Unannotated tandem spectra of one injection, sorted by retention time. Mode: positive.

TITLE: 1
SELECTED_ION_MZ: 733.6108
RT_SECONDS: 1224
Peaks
184.0588 (100.0)
185.0630 (27.9)
186.0366 (12.2)
715.6811 (14.0)
//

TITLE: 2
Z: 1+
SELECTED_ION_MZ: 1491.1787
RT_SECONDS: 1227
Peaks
731.6530 (53.0)
760.6369 (74.0)
774.6805 (8.7)
943.6951 (100.0)
//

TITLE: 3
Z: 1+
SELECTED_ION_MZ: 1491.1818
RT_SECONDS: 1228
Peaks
731.7037 (32.0)
732.7267 (52.0)
733.7258 (23.0)
760.6883 (44.5)
761.7096 (71.9)
762.7794 (39.3)
775.7062 (8.8)
776.7728 (4.5)
943.7809 (44.3)
944.7932 (100.0)
945.8075 (56.4)
//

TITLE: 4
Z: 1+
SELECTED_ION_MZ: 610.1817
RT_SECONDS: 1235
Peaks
149.0448 (23.9)
167.0552 (4.9)
221.0843 (35.1)
239.0946 (15.7)
266.9989 (11.3)
281.0507 (22.3)
285.0092 (40.7)
299.0613 (22.0)
344.9760 (7.0)
355.0696 (100.0)
400.9844 (18.7)
415.0360 (9.8)
418.9949 (8.2)
//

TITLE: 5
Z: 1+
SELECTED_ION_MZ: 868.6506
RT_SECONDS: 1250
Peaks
808.6069 (5.9)
809.7802 (22.1)
810.7604 (100.0)
//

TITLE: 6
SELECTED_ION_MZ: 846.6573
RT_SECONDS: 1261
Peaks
146.9817 (7.4)
184.0730 (100.0)
502.3280 (4.8)
600.2950 (4.9)
603.5319 (7.4)
625.5148 (11.0)
749.5087 (10.0)
808.5820 (5.4)
824.5433 (5.5)
//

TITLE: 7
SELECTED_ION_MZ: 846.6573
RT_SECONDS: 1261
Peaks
184.0984 (14.1)
787.6476 (13.4)
788.6906 (38.8)
808.6629 (100.0)
809.6600 (26.4)
//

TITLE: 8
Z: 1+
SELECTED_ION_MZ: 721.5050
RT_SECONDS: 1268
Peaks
107.1047 (6.0)
113.8791 (7.8)
184.0728 (100.0)
185.0773 (11.4)
248.8885 (6.8)
280.2985 (16.5)
287.9078 (6.3)
313.8102 (6.5)
363.2263 (6.3)
462.1089 (5.9)
472.7217 (6.1)
482.0535 (6.8)
584.9875 (8.1)
//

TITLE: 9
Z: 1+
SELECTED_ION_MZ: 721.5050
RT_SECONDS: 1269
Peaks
184.1160 (100.0)
185.1313 (20.0)
191.0271 (5.6)
246.1012 (4.5)
269.1818 (9.5)
270.2453 (8.9)
281.3478 (13.0)
284.2936 (6.9)
347.2049 (6.2)
427.0707 (4.5)
478.3517 (7.5)
489.9484 (5.4)
573.7589 (11.6)
575.6898 (6.4)
580.7997 (4.4)
596.7096 (12.2)
597.7428 (13.7)
619.5143 (5.0)
645.6394 (5.5)
652.6547 (7.0)
661.7610 (6.9)
663.7104 (19.1)
668.5147 (5.1)
685.7966 (11.8)
686.6414 (4.1)
702.7963 (4.4)
703.5862 (14.7)
704.7232 (16.7)
//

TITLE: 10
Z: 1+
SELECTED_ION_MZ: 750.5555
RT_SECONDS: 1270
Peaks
146.9816 (16.4)
184.0730 (100.0)
185.0767 (22.6)
186.0775 (10.1)
604.5358 (5.0)
626.5198 (6.3)
//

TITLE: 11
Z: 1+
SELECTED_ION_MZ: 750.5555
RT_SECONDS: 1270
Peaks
184.0372 (70.1)
185.0528 (13.1)
364.2490 (16.0)
387.3165 (5.4)
390.2744 (10.3)
392.3539 (14.4)
625.5437 (100.0)
626.5712 (69.2)
651.5616 (5.2)
663.4733 (11.2)
706.5933 (6.4)
707.6110 (5.8)
732.6116 (8.5)
//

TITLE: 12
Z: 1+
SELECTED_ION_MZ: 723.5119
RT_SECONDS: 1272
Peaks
184.0822 (7.7)
185.1023 (6.1)
186.0966 (4.4)
391.1336 (4.4)
535.3151 (7.5)
577.5649 (4.2)
593.4340 (10.1)
598.5654 (18.2)
599.5563 (43.6)
608.5565 (5.2)
625.5373 (22.9)
663.4785 (62.1)
664.5026 (100.0)
665.4941 (6.2)
679.6298 (4.3)
704.6460 (7.7)
705.5361 (37.1)
706.5956 (8.4)
//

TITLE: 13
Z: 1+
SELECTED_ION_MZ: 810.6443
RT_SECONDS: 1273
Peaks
184.0694 (100.0)
185.0612 (6.1)
626.5426 (13.7)
627.5593 (4.6)
630.7332 (4.7)
749.7318 (8.7)
750.5638 (91.3)
751.5419 (29.6)
791.7150 (8.8)
792.6969 (12.0)
//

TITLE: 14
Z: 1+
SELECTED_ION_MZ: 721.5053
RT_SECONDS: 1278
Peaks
184.0732 (100.0)
185.0769 (27.9)
186.0776 (16.6)
//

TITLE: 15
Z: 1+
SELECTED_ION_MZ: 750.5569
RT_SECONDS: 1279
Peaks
146.9816 (12.8)
184.0732 (100.0)
185.0767 (19.7)
186.0774 (7.2)
603.5377 (6.0)
626.5198 (4.0)
//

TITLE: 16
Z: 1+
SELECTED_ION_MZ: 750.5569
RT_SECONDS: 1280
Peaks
184.1131 (68.8)
185.1722 (14.1)
186.1490 (5.1)
361.3117 (10.8)
364.3251 (16.8)
387.1589 (6.7)
390.2923 (85.4)
392.3653 (11.0)
603.6163 (26.2)
608.5643 (7.0)
609.6667 (17.4)
620.4719 (6.2)
625.6285 (89.1)
626.6171 (100.0)
627.8005 (4.2)
663.5078 (15.6)
690.6627 (6.4)
691.5378 (6.3)
692.5585 (5.7)
705.9934 (4.4)
706.7013 (9.1)
707.6052 (39.0)
714.8081 (4.9)
720.6826 (4.3)
721.6426 (10.3)
731.6974 (7.0)
732.7410 (30.1)
733.7302 (7.8)
//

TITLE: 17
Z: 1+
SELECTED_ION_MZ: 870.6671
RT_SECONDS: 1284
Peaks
811.7396 (12.4)
812.7097 (100.0)
//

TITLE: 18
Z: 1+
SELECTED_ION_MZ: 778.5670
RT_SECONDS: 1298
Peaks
385.3450 (15.5)
386.3450 (25.5)
387.3219 (11.4)
389.4241 (40.7)
390.3624 (100.0)
392.3577 (59.6)
393.3248 (63.5)
394.3066 (23.7)
418.3278 (5.0)
637.6444 (5.8)
759.7263 (13.5)
760.7047 (32.3)
//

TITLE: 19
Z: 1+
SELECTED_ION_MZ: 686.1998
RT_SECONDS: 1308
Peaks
149.0448 (63.4)
167.0558 (11.6)
221.0842 (69.4)
222.0847 (17.6)
223.0797 (18.3)
225.0429 (47.0)
226.0431 (14.1)
227.0385 (13.2)
239.0947 (29.8)
281.0507 (18.2)
285.0093 (32.1)
287.0063 (18.1)
299.0611 (19.3)
301.0586 (12.3)
341.0173 (76.4)
342.0175 (40.7)
343.0154 (81.5)
355.0699 (52.7)
356.0711 (31.2)
357.0675 (64.3)
359.0281 (92.9)
360.0288 (52.3)
361.0262 (100.0)
402.9833 (16.7)
429.0893 (19.4)
430.0890 (14.5)
431.0866 (40.2)
477.0008 (12.4)
//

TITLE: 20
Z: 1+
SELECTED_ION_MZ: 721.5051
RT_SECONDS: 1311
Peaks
146.9816 (6.3)
184.0731 (100.0)
185.0769 (10.2)
//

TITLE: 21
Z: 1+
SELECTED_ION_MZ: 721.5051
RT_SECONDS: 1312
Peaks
184.0923 (100.0)
185.1048 (9.8)
283.3448 (7.1)
284.3282 (6.4)
405.3514 (7.0)
407.3615 (7.3)
435.2867 (6.8)
463.3608 (6.5)
479.3498 (7.1)
493.3284 (6.3)
533.3968 (10.5)
575.5600 (16.8)
589.4376 (6.4)
591.4533 (20.4)
597.5939 (43.7)
607.4059 (7.3)
633.4733 (7.0)
647.4506 (9.8)
659.6726 (6.4)
661.4833 (33.9)
663.5717 (17.7)
675.6524 (6.5)
677.2088 (7.5)
685.5708 (13.1)
694.8198 (28.3)
702.5306 (12.2)
703.5602 (49.0)
704.6011 (16.1)
//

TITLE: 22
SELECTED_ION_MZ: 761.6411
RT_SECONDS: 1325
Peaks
184.0679 (100.0)
185.0700 (26.1)
186.1469 (10.4)
742.6686 (4.7)
743.7952 (17.5)
//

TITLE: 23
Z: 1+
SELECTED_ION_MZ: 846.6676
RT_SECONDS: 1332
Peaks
787.7311 (54.7)
788.7586 (100.0)
816.4179 (11.0)
//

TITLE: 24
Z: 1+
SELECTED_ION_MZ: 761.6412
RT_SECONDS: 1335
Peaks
184.0904 (100.0)
185.0862 (23.0)
186.1681 (7.4)
742.7600 (4.8)
743.8010 (15.8)
761.6420 (48.2)
//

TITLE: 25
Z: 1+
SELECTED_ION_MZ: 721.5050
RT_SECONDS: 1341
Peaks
184.1308 (15.4)
269.3276 (4.5)
283.2954 (5.9)
425.4088 (20.6)
465.4428 (16.8)
477.3467 (4.4)
483.2697 (4.1)
493.2967 (4.7)
551.6741 (6.8)
579.7345 (9.7)
580.6238 (100.0)
591.4230 (11.9)
597.6550 (9.9)
607.4812 (4.2)
621.2675 (4.8)
623.6924 (4.4)
647.5431 (4.5)
661.5576 (21.7)
663.5528 (7.0)
686.5832 (4.8)
691.6442 (4.8)
694.6271 (10.6)
702.7766 (8.1)
703.5652 (33.7)
704.5604 (7.5)
//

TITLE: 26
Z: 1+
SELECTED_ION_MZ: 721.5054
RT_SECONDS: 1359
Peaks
184.0152 (31.0)
283.3132 (28.3)
319.2227 (14.3)
403.2250 (14.5)
463.3887 (20.7)
465.3882 (26.3)
477.4476 (13.7)
493.3216 (11.6)
533.2342 (15.5)
551.4722 (13.3)
574.5213 (14.1)
589.5052 (12.3)
591.5198 (19.1)
597.5931 (30.0)
607.4855 (14.3)
633.3773 (16.6)
647.4113 (16.3)
657.4716 (23.8)
658.5742 (29.2)
660.7805 (13.1)
661.5101 (80.4)
663.4940 (26.2)
677.5952 (15.0)
685.5883 (18.7)
694.6016 (21.2)
702.9312 (33.0)
703.6750 (100.0)
704.6547 (29.8)
//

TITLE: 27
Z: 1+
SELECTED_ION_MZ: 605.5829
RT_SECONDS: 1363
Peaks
299.2817 (70.1)
346.3653 (55.8)
569.7280 (4.3)
570.6354 (75.2)
588.5843 (100.0)
//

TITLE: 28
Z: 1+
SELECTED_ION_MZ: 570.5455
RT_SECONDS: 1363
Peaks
121.0925 (1.7)
135.0972 (4.4)
137.1344 (2.1)
149.1370 (2.6)
207.1953 (1.9)
225.1841 (21.4)
254.2638 (9.9)
271.2978 (4.5)
272.2921 (41.7)
299.2520 (17.2)
328.3455 (7.2)
496.5333 (3.5)
553.4204 (1.8)
570.5524 (100.0)
//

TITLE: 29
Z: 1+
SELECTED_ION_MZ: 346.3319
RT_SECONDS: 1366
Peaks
81.0981 (8.0)
93.1076 (4.6)
95.0914 (10.5)
98.1099 (6.1)
111.1370 (5.2)
121.1200 (21.8)
123.1517 (4.4)
135.1547 (23.8)
136.1490 (4.6)
149.1430 (13.8)
198.2473 (4.4)
253.2645 (9.4)
271.2982 (15.0)
272.3154 (100.0)
//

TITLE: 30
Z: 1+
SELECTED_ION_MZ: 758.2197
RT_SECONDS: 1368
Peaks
147.0655 (9.9)
149.0448 (74.0)
167.0551 (14.0)
184.0732 (60.1)
207.0320 (6.0)
221.0842 (51.6)
223.0634 (4.3)
225.0428 (37.0)
239.0947 (22.3)
266.9987 (4.2)
281.0507 (95.6)
285.0092 (15.6)
295.1035 (4.5)
299.0614 (100.0)
326.9651 (9.2)
341.0176 (65.4)
344.9762 (21.8)
355.0696 (56.2)
359.0280 (75.2)
400.9845 (5.1)
415.0362 (70.6)
429.0881 (21.4)
475.0029 (8.2)
503.1078 (5.0)
//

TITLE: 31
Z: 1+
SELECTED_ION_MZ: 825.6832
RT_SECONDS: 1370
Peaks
184.0656 (100.0)
198.0372 (12.0)
765.6193 (23.2)
766.6039 (42.2)
807.6888 (25.4)
//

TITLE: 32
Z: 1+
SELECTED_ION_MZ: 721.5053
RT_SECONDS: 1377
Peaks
184.1841 (17.2)
283.3250 (16.5)
465.3213 (25.7)
477.4564 (11.4)
483.4897 (11.7)
507.4334 (13.1)
521.2802 (13.4)
533.5317 (15.5)
535.4623 (13.1)
549.4969 (14.7)
563.5605 (10.6)
573.5809 (10.5)
589.2678 (10.9)
591.5203 (32.2)
597.6011 (19.0)
607.6078 (11.3)
633.2432 (12.9)
645.6727 (10.4)
647.4552 (14.8)
661.5503 (74.3)
663.6398 (20.1)
675.6570 (11.9)
685.6379 (17.7)
686.6766 (21.2)
694.6517 (26.2)
702.8538 (36.6)
703.6788 (100.0)
704.7018 (38.0)
//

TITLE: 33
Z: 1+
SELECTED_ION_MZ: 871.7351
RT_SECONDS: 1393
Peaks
98.0632 (6.1)
150.0128 (5.1)
184.0734 (26.3)
199.1310 (5.6)
202.1017 (5.6)
242.1175 (5.7)
302.0136 (6.1)
338.9457 (5.9)
518.8231 (5.9)
538.3514 (9.7)
633.3743 (18.3)
652.5800 (6.7)
655.6218 (5.8)
657.7412 (6.1)
686.5265 (8.3)
687.5434 (8.1)
688.5353 (100.0)
703.8740 (6.1)
752.5634 (6.9)
//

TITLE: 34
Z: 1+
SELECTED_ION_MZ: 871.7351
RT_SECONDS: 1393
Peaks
633.5934 (11.4)
687.7244 (10.3)
688.6754 (100.0)
689.7295 (7.5)
811.7769 (9.8)
812.6807 (62.2)
813.8315 (13.6)
835.8485 (8.0)
836.8120 (9.4)
853.1873 (9.8)
853.9580 (17.8)
854.8104 (6.5)
//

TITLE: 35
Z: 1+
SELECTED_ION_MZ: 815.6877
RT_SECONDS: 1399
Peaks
184.0991 (100.0)
185.0705 (26.4)
186.0539 (9.8)
797.8079 (32.5)
//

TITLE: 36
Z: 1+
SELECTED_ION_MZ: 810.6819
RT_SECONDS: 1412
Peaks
146.9817 (13.8)
184.0732 (100.0)
185.0770 (8.2)
626.5828 (9.6)
627.5875 (58.7)
628.5924 (28.8)
751.5793 (26.4)
752.5862 (16.6)
//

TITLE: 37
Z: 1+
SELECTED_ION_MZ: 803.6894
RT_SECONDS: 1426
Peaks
184.0375 (100.0)
185.0307 (17.3)
784.7509 (18.2)
785.7207 (8.4)
//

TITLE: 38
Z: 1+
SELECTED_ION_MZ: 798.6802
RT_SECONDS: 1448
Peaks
184.0732 (100.0)
185.0772 (5.8)
264.2683 (4.6)
//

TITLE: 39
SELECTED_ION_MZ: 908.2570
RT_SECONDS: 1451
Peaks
149.0448 (44.0)
184.0734 (19.0)
221.0842 (69.3)
222.0849 (15.0)
223.0804 (9.6)
225.0429 (33.4)
239.0945 (25.7)
281.0505 (33.5)
282.0504 (10.9)
285.0094 (13.5)
299.0613 (37.3)
300.0621 (12.5)
301.0583 (10.6)
341.0175 (40.7)
342.0174 (19.3)
343.0152 (22.9)
355.0695 (100.0)
356.0705 (46.7)
357.0675 (54.8)
359.0279 (43.9)
360.0279 (19.7)
361.0257 (26.0)
415.0359 (13.8)
417.0341 (14.7)
429.0881 (44.1)
430.0888 (27.1)
431.0869 (38.2)
633.3887 (19.4)
//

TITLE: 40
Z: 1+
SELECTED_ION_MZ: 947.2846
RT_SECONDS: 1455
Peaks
708.5099 (7.4)
709.4671 (5.3)
815.7307 (100.0)
837.7617 (18.3)
838.7267 (7.0)
873.6832 (4.4)
886.7916 (8.2)
887.5879 (9.4)
888.7874 (4.9)
889.6880 (6.2)
910.8063 (4.2)
911.7527 (8.6)
928.7540 (16.7)
929.8016 (17.4)
//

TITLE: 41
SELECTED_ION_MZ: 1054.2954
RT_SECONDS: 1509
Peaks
149.0447 (32.6)
167.0552 (5.8)
207.0317 (4.0)
221.0842 (55.3)
225.0426 (28.8)
239.0946 (23.1)
281.0504 (44.8)
285.0090 (12.0)
295.1027 (7.8)
299.0612 (47.4)
341.0173 (27.6)
344.9758 (6.4)
355.0694 (100.0)
359.0276 (33.4)
400.9842 (8.9)
415.0358 (30.8)
429.0878 (20.5)
//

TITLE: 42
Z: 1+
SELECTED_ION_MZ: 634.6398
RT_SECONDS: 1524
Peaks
264.3205 (44.9)
265.2917 (52.1)
266.2895 (19.1)
282.2906 (6.7)
283.2884 (6.7)
369.4387 (4.9)
603.7063 (8.6)
604.7043 (13.6)
615.7863 (58.3)
616.7094 (100.0)
//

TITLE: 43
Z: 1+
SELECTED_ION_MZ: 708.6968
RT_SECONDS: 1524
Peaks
309.3832 (4.2)
311.2368 (4.2)
393.3497 (4.3)
408.4138 (4.4)
409.2522 (4.9)
411.4836 (6.8)
437.4977 (6.5)
451.4122 (4.1)
508.4402 (4.5)
623.4786 (5.8)
630.6406 (4.5)
632.7924 (25.5)
647.4626 (6.8)
648.4945 (8.8)
649.5126 (5.3)
650.6630 (51.8)
651.4022 (8.4)
652.4287 (4.7)
663.4356 (95.4)
665.6304 (4.5)
672.6557 (8.5)
673.6354 (9.1)
690.6347 (100.0)
691.6926 (36.9)
//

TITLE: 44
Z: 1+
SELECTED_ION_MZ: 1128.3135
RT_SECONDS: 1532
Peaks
147.0654 (11.0)
149.0448 (86.2)
167.0554 (13.9)
221.0842 (95.6)
222.0841 (24.6)
225.0427 (76.8)
226.0420 (11.6)
239.0948 (42.3)
266.9979 (10.3)
281.0504 (63.1)
282.0505 (19.1)
285.0089 (43.9)
286.0091 (11.6)
299.0611 (73.2)
300.0615 (21.7)
341.0172 (60.8)
342.0176 (23.1)
344.9766 (16.3)
355.0694 (100.0)
356.0705 (44.6)
359.0280 (64.5)
360.0284 (28.8)
400.9844 (16.0)
401.9850 (10.3)
415.0363 (26.8)
416.0353 (11.4)
418.9943 (11.5)
429.0887 (12.2)
//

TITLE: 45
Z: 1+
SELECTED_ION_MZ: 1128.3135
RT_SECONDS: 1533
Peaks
147.0655 (9.9)
149.0448 (63.7)
167.0552 (12.2)
207.0321 (9.7)
209.0114 (5.4)
221.0842 (83.6)
225.0428 (61.9)
239.0946 (33.7)
266.9989 (12.3)
281.0507 (64.3)
285.0091 (40.2)
295.1028 (5.5)
299.0613 (68.2)
326.9649 (6.1)
341.0175 (61.9)
344.9760 (17.1)
355.0696 (100.0)
359.0279 (67.0)
400.9841 (19.8)
415.0357 (27.4)
418.9957 (7.9)
429.0887 (20.1)
475.0017 (6.2)
//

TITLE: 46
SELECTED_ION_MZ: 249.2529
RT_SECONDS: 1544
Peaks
118.1370 (28.4)
132.1238 (100.0)
231.1921 (11.4)
//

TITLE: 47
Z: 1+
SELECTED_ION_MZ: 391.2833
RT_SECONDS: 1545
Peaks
72.0984 (4.2)
113.0966 (31.2)
149.0114 (100.0)
150.0304 (45.7)
167.0567 (21.1)
168.0247 (14.0)
195.2136 (5.9)
261.2214 (8.2)
262.1957 (11.9)
279.1132 (44.8)
280.1443 (85.7)
332.2590 (7.3)
333.3390 (4.1)
356.4055 (5.9)
357.2344 (9.0)
373.3643 (13.8)
374.2838 (34.0)
375.2193 (20.9)
//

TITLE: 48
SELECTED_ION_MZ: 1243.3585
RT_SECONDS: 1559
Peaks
790.3552 (6.3)
881.7717 (4.8)
1082.9110 (5.0)
1158.5559 (4.7)
1169.5834 (8.7)
1181.8555 (4.1)
1182.9998 (11.6)
1185.6337 (9.4)
1208.2540 (4.2)
1214.0627 (5.1)
1225.0355 (100.0)
1226.0396 (63.8)
//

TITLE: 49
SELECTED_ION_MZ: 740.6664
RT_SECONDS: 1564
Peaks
439.5095 (14.6)
440.4526 (31.0)
441.4355 (23.5)
466.4930 (9.0)
467.4543 (8.7)
494.5081 (5.6)
495.5116 (6.6)
521.5490 (7.0)
522.5601 (26.8)
523.5272 (29.1)
551.5813 (5.3)
578.6040 (4.0)
579.5929 (6.0)
704.7583 (9.5)
722.8093 (100.0)
723.7316 (10.1)
740.6764 (5.0)
//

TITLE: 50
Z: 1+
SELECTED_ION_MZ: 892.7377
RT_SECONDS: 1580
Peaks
311.2945 (6.6)
317.2327 (13.8)
547.4856 (33.7)
571.5327 (33.1)
573.5272 (79.1)
575.5109 (4.3)
577.5356 (4.8)
593.5370 (14.1)
595.5266 (13.3)
597.5461 (19.6)
599.5763 (7.9)
601.5414 (4.3)
619.5442 (19.9)
621.5303 (23.7)
623.6755 (4.2)
635.5389 (4.4)
857.7874 (7.5)
875.7710 (100.0)
892.7457 (63.6)
//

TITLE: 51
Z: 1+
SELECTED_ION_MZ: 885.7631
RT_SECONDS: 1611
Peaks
411.4315 (2.8)
423.2786 (3.1)
425.4350 (5.3)
426.4803 (3.1)
439.3795 (3.9)
440.3326 (3.9)
453.3721 (5.9)
454.3629 (3.1)
456.4183 (3.1)
470.3806 (3.1)
537.4758 (10.7)
538.4858 (14.3)
551.5208 (6.3)
552.6039 (8.6)
565.5256 (12.0)
566.5773 (22.9)
603.6765 (3.2)
683.4594 (4.9)
684.6507 (6.8)
694.7075 (2.9)
698.7470 (2.8)
713.7485 (3.1)
825.6041 (5.0)
851.8525 (3.3)
866.8940 (2.7)
867.9174 (20.2)
868.7620 (9.9)
885.7569 (100.0)
//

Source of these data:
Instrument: LTQ Velos ETD
Method: LC-MS/MS lipidomics positive mode
Run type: pooled QC
Data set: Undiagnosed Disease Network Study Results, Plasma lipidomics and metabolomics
